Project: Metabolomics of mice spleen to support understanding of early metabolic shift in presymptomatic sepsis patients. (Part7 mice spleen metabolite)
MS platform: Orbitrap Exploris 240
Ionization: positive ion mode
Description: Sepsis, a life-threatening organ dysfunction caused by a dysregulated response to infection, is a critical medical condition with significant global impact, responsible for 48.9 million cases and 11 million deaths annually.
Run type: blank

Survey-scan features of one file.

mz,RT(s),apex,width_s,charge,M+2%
727.479,545,2.6e5,3,-,-
659.481,545,2.4e5,18,2,-
394.316,545,1.7e5,3,-,-
396.240,545,1.5e5,5,-,-
356.248,545,1.3e5,4,-,-
476.307,545,1.3e5,57,-,-
405.301,545,1.3e5,5,-,-
538.145,545,1.3e5,3,-,-
682.489,545,1.2e5,19,-,-
368.425,545,1.1e5,53,-,-
248.900,545,1.1e5,24,-,-
200.173,545,1.0e5,24,-,-
197.154,545,9.0e4,18,-,-
135.117,545,8.6e4,6,-,-
411.253,546,2.3e5,5,-,-
410.292,546,1.5e5,5,-,-
290.926,546,8.7e4,9,-,-
144.066,546,8.7e4,23,-,-
468.389,546,8.6e4,8,-,-
592.128,547,2.5e5,3,-,-
363.320,549,2.1e5,3,-,-
421.323,549,1.6e5,3,-,-
257.248,549,6.8e4,4,-,-
236.072,549,8.8e4,7,-,-
704.515,549,7.7e4,4,-,-
660.487,550,1.6e5,10,-,-
293.209,550,1.0e5,4,-,-
686.439,550,9.4e4,6,-,-
376.297,550,9.2e4,6,-,-
372.892,550,8.2e4,5,-,-
616.463,551,1.4e5,6,-,-
264.253,551,1.1e5,5,-,-
129.055,551,9.8e4,6,-,-
282.884,551,8.9e4,6,-,-
834.333,551,8.7e4,5,-,-
535.335,551,7.9e4,5,-,-
249.206,551,7.8e4,5,-,-
255.232,551,3.6e5,11,-,-
467.205,551,3.1e5,4,-,-
445.224,551,2.2e5,4,-,-
